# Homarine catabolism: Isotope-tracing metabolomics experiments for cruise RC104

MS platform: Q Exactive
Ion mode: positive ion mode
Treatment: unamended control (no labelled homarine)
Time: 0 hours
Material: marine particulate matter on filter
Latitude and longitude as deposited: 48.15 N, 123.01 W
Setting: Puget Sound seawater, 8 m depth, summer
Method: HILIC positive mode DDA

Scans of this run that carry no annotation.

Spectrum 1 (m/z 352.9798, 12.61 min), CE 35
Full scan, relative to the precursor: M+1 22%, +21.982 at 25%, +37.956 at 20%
216.0054/100;192.9897/92;210.9999/66;234.0157/62;307.0192/35;239.0209/28;325.0321/20;301.7778/18;333.0650/18;301.9771/18;111.9437/17;184.9378/16;106.9978/15

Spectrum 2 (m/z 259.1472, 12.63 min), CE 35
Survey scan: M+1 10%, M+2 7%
212.9761/100;235.9920/81;215.0109/41;151.0058/31;215.0235/16;63.0270/14;217.1580/8;209.9678/7;216.8121/7;83.1137/7;224.1120/6;62.9831/6;219.7431/6;253.9698/6;254.0110/6

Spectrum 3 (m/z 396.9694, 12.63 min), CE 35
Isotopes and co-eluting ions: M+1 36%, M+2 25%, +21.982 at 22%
192.9897/100;211.0002/87;216.0055/83;234.0157/61;370.8968/46;271.3163/44;239.0226/40;254.1455/35;165.1816/33;56.9280/30;58.9731/29;59.0609/28

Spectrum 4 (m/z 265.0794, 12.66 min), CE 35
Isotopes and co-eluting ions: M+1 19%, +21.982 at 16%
242.0637/100;260.0743/22;265.0797/10;238.9508/10;192.9896/9;215.9719/8;210.9999/7;201.0008/6;104.1073/6;182.9897/6;216.0056/5;81.0339/4;224.0516/3;226.8804/3;98.8866/2;219.0034/2;84.0041/2;60.0814/2

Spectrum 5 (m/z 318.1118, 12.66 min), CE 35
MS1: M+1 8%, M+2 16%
313.1062/100;290.0902/79;295.0956/68;248.0436/42;254.0327/23;288.0750/21;270.0641/20;318.1125/19;272.0798/18;272.0434/15;230.0331/11;268.0491/10;219.0170/8;286.0591/7;301.9997/5;201.0065/5;128.0556/4;204.1494/3

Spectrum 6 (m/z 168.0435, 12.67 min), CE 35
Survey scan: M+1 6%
145.0277/100;102.0223/68;120.0326/66;163.0381/33;122.0119/26;140.0224/15;168.0433/14;163.0197/13;140.0038/8;143.0485/7;109.0051/6;125.0380/6;84.0118/5;121.9936/5;127.0171/5;104.0015/4;151.1228/3;101.0253/3

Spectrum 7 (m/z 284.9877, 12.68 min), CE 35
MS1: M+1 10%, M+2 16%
128.9534/100;110.0717/77;94.9759/76;129.1274/74;195.1117/73;252.8024/69;60.8926/67;92.8585/66;153.9984/66;61.9452/63;116.1347/63;65.0601/60;64.9888/58

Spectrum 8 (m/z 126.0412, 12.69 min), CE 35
103.0257/100;101.0255/97;102.0223/88;120.0327/86;121.0152/69;121.0360/69;119.0359/45;82.0481/22;85.0515/20;109.8762/18;84.9276/17;55.9930/14

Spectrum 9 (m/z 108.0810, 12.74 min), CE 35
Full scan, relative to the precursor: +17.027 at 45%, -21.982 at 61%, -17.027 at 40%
108.0811/100;66.2978/2;60.7250/2;50.8478/2;66.6165/1;58.3155/1

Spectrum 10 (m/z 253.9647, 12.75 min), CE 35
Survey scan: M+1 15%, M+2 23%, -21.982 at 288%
230.9487/100;212.9383/89;248.9467/49;215.1462/19;215.1595/18;253.9645/17;133.9057/5;102.0553/3

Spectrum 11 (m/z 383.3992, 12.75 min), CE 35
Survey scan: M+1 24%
214.2693/100;214.2563/47;266.9574/44;290.9237/31;193.1336/18;271.9010/15;282.9351/14;248.9467/14;307.9370/13;199.0928/13;186.1124/12;264.9249/11;267.9577/11

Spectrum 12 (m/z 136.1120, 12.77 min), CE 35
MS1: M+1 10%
136.1121/100;121.0890/2

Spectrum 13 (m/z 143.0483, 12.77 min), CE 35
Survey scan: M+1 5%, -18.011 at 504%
137.9978/100;119.9880/47;120.0325/30;95.0496/29;60.9583/27;114.1152/26;113.9553/23;120.0585/22

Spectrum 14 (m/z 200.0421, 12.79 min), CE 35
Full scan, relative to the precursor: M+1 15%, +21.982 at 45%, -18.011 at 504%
177.0263/100;194.9861/73;159.0156/65;154.0105/59;135.9997/49;150.9763/20;132.9661/19;168.9869/18;176.9515/17;134.9636/16;193.9919/14;151.9779/14;186.8839/14;74.0971/14;75.9514/14;73.0199/13;90.9540/13

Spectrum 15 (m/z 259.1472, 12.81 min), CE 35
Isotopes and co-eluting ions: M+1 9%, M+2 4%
212.9761/100;235.9920/57;217.1588/13;221.2230/13;221.2349/11;230.9435/9;209.9674/8;231.1749/7;189.1645/6;230.9865/6;88.9748/6;235.1935/6;71.0373/5;51.0514/5

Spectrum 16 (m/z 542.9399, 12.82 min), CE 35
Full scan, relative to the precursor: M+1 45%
250.9799/100;291.9603/79;299.9737/71;342.0840/70;80.9995/61;527.0139/57;234.2437/55;320.3206/55;91.9003/51

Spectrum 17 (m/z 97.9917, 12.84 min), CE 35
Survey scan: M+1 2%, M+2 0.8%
56.9655/100

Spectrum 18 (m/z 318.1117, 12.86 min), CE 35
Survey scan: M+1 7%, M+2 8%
313.1064/100;290.0903/70;295.0958/68;248.0437/39;254.0329/21;270.0643/17;272.0796/16;288.0746/14;272.0433/14;318.1124/14;268.0489/11;230.0329/10;219.0170/10;218.9397/9;201.0065/6;128.0558/5;220.0833/5;295.0651/3

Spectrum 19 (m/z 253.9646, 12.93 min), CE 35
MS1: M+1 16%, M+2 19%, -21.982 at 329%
230.9487/100;212.9383/83;248.9470/40;253.9645/20;161.0822/4;58.9374/4

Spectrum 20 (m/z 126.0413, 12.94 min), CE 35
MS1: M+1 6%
102.0222/100;103.0257/87;120.0329/60;119.0359/53;121.0359/52;101.0254/47;121.0151/44;85.0512/23;115.9585/14;122.8909/13;103.8817/12;63.0255/12;68.9915/12

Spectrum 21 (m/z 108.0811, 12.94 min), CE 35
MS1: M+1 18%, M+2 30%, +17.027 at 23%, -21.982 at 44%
108.0812/100;77.9747/2;52.0420/2

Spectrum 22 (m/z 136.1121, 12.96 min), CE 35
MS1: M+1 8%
136.1121/100;121.0889/2

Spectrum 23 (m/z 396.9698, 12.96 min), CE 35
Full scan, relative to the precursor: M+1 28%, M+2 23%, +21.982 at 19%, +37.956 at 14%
192.9894/100;234.0157/77;211.0002/77;216.0052/76;274.9594/54;326.8863/51;329.9095/50;246.1284/33

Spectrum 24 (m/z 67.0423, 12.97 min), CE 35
67.0425/100;51.5099/71

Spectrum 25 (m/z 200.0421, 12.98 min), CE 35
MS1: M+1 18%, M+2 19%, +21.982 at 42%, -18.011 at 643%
177.0266/100;194.9863/90;154.0102/72;159.0157/49;135.9997/44;150.9764/41;152.9741/29;176.9513/28;182.0578/21;132.9659/21;153.0095/19;130.8661/19;134.9994/18;194.9784/17;158.0812/17;64.9653/16;146.9357/15

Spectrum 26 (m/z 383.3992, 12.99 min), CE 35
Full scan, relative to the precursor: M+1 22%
266.9575/100;219.1760/91;290.9241/53;308.9354/42;267.9589/36;248.9466/34;193.1328/30;289.9742/27;332.1918/22;274.7220/22;126.9734/22;79.9009/21;234.7662/20;67.9095/19

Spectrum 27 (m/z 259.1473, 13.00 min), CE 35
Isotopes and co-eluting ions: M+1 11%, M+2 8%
212.9760/100;235.9923/80;217.1588/14;194.9504/12;209.9674/10;84.0813/6;89.9724/6;101.8869/6;176.2108/6;213.7947/6;66.0402/6

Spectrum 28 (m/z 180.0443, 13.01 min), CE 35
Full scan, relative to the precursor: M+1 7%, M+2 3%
153.0094/100;134.9989/88;176.0254/53;158.0149/34;116.9885/4

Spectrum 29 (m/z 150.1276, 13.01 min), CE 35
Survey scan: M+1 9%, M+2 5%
150.1277/100;135.1045/2

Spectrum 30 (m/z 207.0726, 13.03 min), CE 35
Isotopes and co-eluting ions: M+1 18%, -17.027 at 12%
143.0301/100;198.9713/67;100.0247/36;161.0406/30;180.9615/26;118.0353/21;78.9202/20;86.9001/20;126.0847/20;69.9276/20;167.0345/19;148.9819/18
